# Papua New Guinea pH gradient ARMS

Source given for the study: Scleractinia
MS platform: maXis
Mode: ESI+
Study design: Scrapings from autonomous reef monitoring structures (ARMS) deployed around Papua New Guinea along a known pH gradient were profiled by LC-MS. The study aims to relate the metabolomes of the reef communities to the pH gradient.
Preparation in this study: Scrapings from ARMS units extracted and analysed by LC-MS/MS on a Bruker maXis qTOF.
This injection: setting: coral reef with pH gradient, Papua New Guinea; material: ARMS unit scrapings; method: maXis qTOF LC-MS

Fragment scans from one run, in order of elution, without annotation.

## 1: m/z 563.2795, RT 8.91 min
#1 158.964 | 12
#2 220.925 | 13
#3 226.952 | 45
#4 278.149 | 9
#5 348.030 | 9
#6 353.917 | 9
#7 363.309 | 9
#8 491.220 | 12
#9 503.243 | 100
#10 503.345 | 12
#11 504.249 | 42
#12 505.257 | 9
#13 517.252 | 13
#14 531.237 | 88
#15 532.241 | 46
#16 533.249 | 12
#17 534.257 | 13
#18 561.304 | 9

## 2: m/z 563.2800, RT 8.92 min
#1 158.963 | 12
#2 187.076 | 5
#3 226.948 | 39
#4 231.103 | 6
#5 362.925 | 8
#6 430.138 | 5
#7 476.888 | 5
#8 492.318 | 6
#9 503.243 | 100
#10 504.241 | 43
#11 505.251 | 5
#12 507.235 | 6
#13 517.262 | 5
#14 527.223 | 6
#15 531.236 | 81
#16 532.240 | 18
#17 532.340 | 5
#18 561.372 | 5

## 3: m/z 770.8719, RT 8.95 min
#1 158.953 | 13
#2 218.909 | 14
#3 226.949 | 100
#4 290.139 | 12
#5 294.942 | 29
#6 301.202 | 13
#7 362.925 | 74
#8 393.355 | 12
#9 430.917 | 32
#10 431.916 | 12
#11 488.907 | 15
#12 625.921 | 10
#13 630.265 | 11
#14 655.826 | 11
#15 702.806 | 14
#16 704.483 | 13
#17 768.492 | 11
#18 768.557 | 10

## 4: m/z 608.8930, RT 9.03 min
#1 128.956 | 16
#2 131.984 | 16
#3 135.003 | 13
#4 158.959 | 21
#5 165.048 | 18
#6 187.085 | 14
#7 200.951 | 100
#8 226.949 | 38
#9 244.938 | 13
#10 255.226 | 14
#11 267.998 | 14
#12 320.140 | 16
#13 336.922 | 38
#14 493.364 | 17
#15 511.394 | 14
#16 525.368 | 21
#17 576.358 | 14
#18 606.906 | 18

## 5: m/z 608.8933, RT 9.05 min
#1 169.103 | 12
#2 176.972 | 9
#3 200.952 | 100
#4 226.952 | 20
#5 254.890 | 9
#6 288.932 | 11
#7 307.150 | 11
#8 336.927 | 21
#9 355.262 | 9
#10 378.919 | 11
#11 405.328 | 14
#12 466.480 | 9
#13 547.272 | 24
#14 551.183 | 9
#15 575.272 | 9
#16 576.374 | 12
#17 606.197 | 9
#18 607.296 | 49

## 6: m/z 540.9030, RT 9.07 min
#1 129.986 | 11
#2 135.001 | 11
#3 140.959 | 7
#4 158.964 | 10
#5 174.957 | 8
#6 177.123 | 8
#7 184.884 | 9
#8 191.100 | 8
#9 200.953 | 100
#10 226.954 | 20
#11 253.078 | 8
#12 268.947 | 11
#13 337.260 | 8
#14 382.903 | 10
#15 397.222 | 10
#16 472.360 | 12
#17 472.750 | 9
#18 538.623 | 9

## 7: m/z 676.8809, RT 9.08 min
#1 114.048 | 18
#2 200.949 | 100
#3 202.952 | 18
#4 226.948 | 34
#5 255.748 | 20
#6 265.984 | 27
#7 270.962 | 17
#8 335.162 | 18
#9 336.924 | 54
#10 347.282 | 18
#11 355.111 | 16
#12 355.137 | 18
#13 405.227 | 17
#14 446.910 | 17
#15 479.267 | 16
#16 570.482 | 16
#17 609.276 | 23
#18 674.458 | 24

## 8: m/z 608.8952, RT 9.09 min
#1 158.962 | 20
#2 173.083 | 10
#3 179.179 | 8
#4 200.951 | 100
#5 201.965 | 9
#6 217.159 | 9
#7 222.215 | 9
#8 226.947 | 9
#9 231.214 | 9
#10 242.940 | 9
#11 336.930 | 19
#12 405.264 | 9
#13 504.394 | 10
#14 547.279 | 19
#15 548.275 | 9
#16 576.273 | 8
#17 606.459 | 10
#18 607.291 | 46

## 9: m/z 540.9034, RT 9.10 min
#1 90.974 | 13
#2 129.984 | 14
#3 158.961 | 13
#4 200.951 | 100
#5 226.948 | 17
#6 229.736 | 10
#7 235.149 | 10
#8 239.143 | 13
#9 252.886 | 14
#10 268.932 | 13
#11 269.000 | 12
#12 291.111 | 15
#13 291.899 | 13
#14 355.145 | 21
#15 362.917 | 12
#16 473.292 | 13
#17 497.352 | 16
#18 539.382 | 12

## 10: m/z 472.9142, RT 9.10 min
#1 158.959 | 7
#2 197.059 | 9
#3 197.973 | 8
#4 200.951 | 100
#5 226.949 | 7
#6 261.259 | 13
#7 266.964 | 10
#8 270.979 | 9
#9 336.936 | 8
#10 359.151 | 8
#11 375.923 | 9
#12 385.295 | 7
#13 405.292 | 10
#14 432.813 | 8
#15 435.326 | 8
#16 451.313 | 8
#17 470.314 | 9
#18 471.255 | 8

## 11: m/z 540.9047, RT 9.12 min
#1 129.996 | 18
#2 135.004 | 16
#3 174.961 | 14
#4 200.953 | 100
#5 201.948 | 16
#6 226.212 | 14
#7 226.954 | 29
#8 242.926 | 18
#9 252.267 | 15
#10 252.880 | 15
#11 258.187 | 14
#12 336.935 | 14
#13 392.132 | 14
#14 410.322 | 15
#15 470.372 | 13
#16 474.342 | 13
#17 538.598 | 17
#18 539.405 | 19

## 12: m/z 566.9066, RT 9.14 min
#1 121.065 | 14
#2 145.104 | 12
#3 158.963 | 29
#4 175.148 | 11
#5 187.148 | 12
#6 201.173 | 10
#7 222.135 | 10
#8 225.120 | 10
#9 226.949 | 100
#10 226.991 | 10
#11 237.107 | 10
#12 250.162 | 10
#13 265.195 | 9
#14 295.211 | 10
#15 504.274 | 10
#16 532.373 | 11
#17 564.803 | 9
#18 565.357 | 17

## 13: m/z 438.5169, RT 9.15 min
#1 95.085 | 89
#2 113.007 | 100
#3 155.052 | 91
#4 214.248 | 52
#5 260.035 | 93
#6 292.124 | 98
#7 403.352 | 74
#8 436.315 | 48

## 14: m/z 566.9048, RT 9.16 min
#1 76.943 | 14
#2 153.140 | 12
#3 158.962 | 47
#4 159.965 | 13
#5 226.951 | 100
#6 226.987 | 12
#7 227.953 | 19
#8 236.157 | 10
#9 289.182 | 13
#10 321.210 | 11
#11 361.156 | 12
#12 393.408 | 13
#13 476.377 | 10
#14 501.376 | 10
#15 538.256 | 16
#16 539.240 | 14
#17 540.258 | 12
#18 565.356 | 10

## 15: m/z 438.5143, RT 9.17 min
#1 135.003 | 53
#2 158.962 | 100
#3 173.076 | 39
#4 173.122 | 51
#5 186.882 | 33
#6 187.203 | 38
#7 201.953 | 52
#8 209.071 | 37
#9 214.248 | 66
#10 218.122 | 43
#11 220.935 | 56
#12 226.942 | 46
#13 237.051 | 52
#14 252.731 | 33
#15 253.139 | 37
#16 270.311 | 36
#17 351.218 | 41
#18 361.149 | 42

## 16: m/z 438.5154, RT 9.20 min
#1 123.079 | 69
#2 133.059 | 66
#3 158.962 | 67
#4 189.051 | 100
#5 214.251 | 67
#6 218.040 | 63
#7 226.957 | 45
#8 271.208 | 69
#9 279.314 | 63
#10 309.229 | 78
#11 325.268 | 48
#12 355.295 | 67
#13 371.176 | 34
#14 381.278 | 54
#15 383.321 | 42
#16 435.081 | 39
#17 435.288 | 58

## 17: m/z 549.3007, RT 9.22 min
#1 200.951 | 48
#2 216.926 | 37
#3 322.887 | 37
#4 393.288 | 43
#5 396.820 | 37
#6 414.263 | 65
#7 432.289 | 81
#8 460.325 | 36
#9 476.212 | 45
#10 503.251 | 35
#11 510.308 | 37
#12 512.378 | 35
#13 516.309 | 67
#14 517.246 | 80
#15 521.289 | 97
#16 547.267 | 100
#17 547.326 | 43
#18 547.502 | 38

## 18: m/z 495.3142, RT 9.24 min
#1 148.161 | 19
#2 158.963 | 100
#3 194.932 | 21
#4 226.950 | 29
#5 287.146 | 27
#6 343.088 | 32
#7 370.986 | 20
#8 427.259 | 19
#9 493.298 | 18

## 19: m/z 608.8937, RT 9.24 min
#1 129.991 | 12
#2 134.996 | 18
#3 200.950 | 100
#4 226.945 | 18
#5 235.123 | 21
#6 262.175 | 14
#7 265.952 | 26
#8 268.941 | 18
#9 270.974 | 15
#10 277.168 | 12
#11 306.238 | 16
#12 310.920 | 12
#13 336.929 | 49
#14 339.059 | 15
#15 407.251 | 14
#16 447.402 | 12
#17 521.328 | 13
#18 522.332 | 12

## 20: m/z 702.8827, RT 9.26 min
#1 149.025 | 7
#2 158.962 | 8
#3 184.073 | 7
#4 226.950 | 100
#5 294.935 | 28
#6 295.934 | 7
#7 310.920 | 7
#8 336.920 | 7
#9 351.280 | 7
#10 362.918 | 15
#11 393.292 | 8
#12 413.258 | 6
#13 476.274 | 6
#14 498.878 | 8
#15 544.915 | 6
#16 566.140 | 7
#17 598.891 | 7
#18 609.315 | 7

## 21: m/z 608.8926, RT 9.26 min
#1 139.089 | 11
#2 149.095 | 14
#3 181.048 | 12
#4 200.951 | 100
#5 226.951 | 14
#6 227.954 | 12
#7 236.160 | 11
#8 264.122 | 9
#9 268.934 | 9
#10 272.109 | 10
#11 323.149 | 10
#12 336.923 | 17
#13 379.910 | 9
#14 398.881 | 11
#15 441.136 | 10
#16 447.929 | 13
#17 472.420 | 12
#18 576.367 | 10

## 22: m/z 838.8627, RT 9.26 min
#1 158.961 | 18
#2 161.129 | 16
#3 226.950 | 87
#4 265.975 | 17
#5 266.904 | 15
#6 289.177 | 16
#7 294.935 | 31
#8 362.926 | 76
#9 393.298 | 16
#10 414.279 | 15
#11 416.879 | 16
#12 430.913 | 100
#13 431.916 | 25
#14 489.890 | 20
#15 498.908 | 37
#16 566.891 | 21
#17 624.863 | 17
#18 805.942 | 18

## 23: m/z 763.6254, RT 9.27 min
#1 158.960 | 11
#2 164.918 | 11
#3 184.074 | 12
#4 200.946 | 14
#5 226.950 | 23
#6 242.934 | 12
#7 310.931 | 13
#8 311.928 | 11
#9 352.905 | 13
#10 357.093 | 10
#11 387.273 | 10
#12 391.274 | 13
#13 393.296 | 100
#14 394.296 | 12
#15 395.293 | 23
#16 427.223 | 15
#17 447.891 | 12
#18 488.893 | 17

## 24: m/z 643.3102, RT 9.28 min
#1 173.077 | 71
#2 200.943 | 74
#3 221.165 | 100
#4 226.956 | 78
#5 239.961 | 75
#6 240.958 | 82
#7 242.930 | 84
#8 277.211 | 88
#9 305.171 | 79
#10 370.274 | 72
#11 413.262 | 78
#12 413.408 | 84
#13 420.895 | 71
#14 439.173 | 68
#15 505.380 | 71
#16 508.445 | 81
#17 578.389 | 78
#18 634.356 | 68

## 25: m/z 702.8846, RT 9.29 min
#1 158.962 | 16
#2 226.951 | 100
#3 227.955 | 15
#4 228.970 | 9
#5 294.935 | 16
#6 295.931 | 8
#7 362.926 | 23
#8 363.268 | 7
#9 379.158 | 7
#10 430.907 | 15
#11 430.917 | 11
#12 432.910 | 7
#13 438.190 | 7
#14 514.882 | 8
#15 594.850 | 9
#16 634.872 | 7
#17 653.328 | 7
#18 663.008 | 8

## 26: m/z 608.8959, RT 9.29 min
#1 106.949 | 13
#2 129.984 | 14
#3 158.956 | 12
#4 173.077 | 11
#5 174.939 | 10
#6 193.155 | 12
#7 200.950 | 100
#8 201.969 | 10
#9 226.951 | 27
#10 249.154 | 12
#11 265.223 | 13
#12 265.964 | 12
#13 336.930 | 25
#14 349.923 | 10
#15 378.915 | 15
#16 378.945 | 12
#17 394.299 | 11
#18 607.395 | 15

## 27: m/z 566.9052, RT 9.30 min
#1 139.034 | 7
#2 158.965 | 56
#3 161.107 | 7
#4 203.134 | 9
#5 226.951 | 100
#6 227.954 | 7
#7 228.962 | 13
#8 247.145 | 9
#9 362.931 | 14
#10 363.923 | 8
#11 393.299 | 8
#12 398.883 | 9
#13 428.213 | 8
#14 428.333 | 8
#15 429.165 | 7
#16 493.220 | 8
#17 534.229 | 9
#18 550.764 | 9

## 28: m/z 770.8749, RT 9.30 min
#1 150.128 | 9
#2 158.966 | 13
#3 226.951 | 100
#4 244.970 | 12
#5 265.140 | 11
#6 294.939 | 32
#7 350.316 | 9
#8 362.928 | 58
#9 363.942 | 10
#10 420.881 | 11
#11 430.914 | 50
#12 431.928 | 10
#13 476.893 | 9
#14 499.906 | 10
#15 500.918 | 12
#16 536.241 | 9
#17 637.282 | 11
#18 644.277 | 9

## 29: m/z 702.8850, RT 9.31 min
#1 129.987 | 6
#2 158.967 | 5
#3 204.009 | 4
#4 226.952 | 100
#5 289.155 | 5
#6 294.939 | 7
#7 336.924 | 5
#8 362.929 | 17
#9 363.289 | 4
#10 364.919 | 5
#11 394.298 | 6
#12 430.911 | 11
#13 480.852 | 6
#14 493.485 | 4
#15 505.230 | 5
#16 620.506 | 5
#17 638.285 | 5
#18 652.350 | 5

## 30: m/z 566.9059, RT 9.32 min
#1 107.085 | 6
#2 109.100 | 9
#3 132.087 | 7
#4 158.961 | 39
#5 166.926 | 6
#6 200.951 | 6
#7 216.155 | 5
#8 226.950 | 100
#9 227.957 | 17
#10 230.932 | 6
#11 308.176 | 5
#12 317.090 | 6
#13 390.855 | 6
#14 393.290 | 6
#15 430.919 | 9
#16 459.330 | 5
#17 531.381 | 7
#18 532.437 | 5
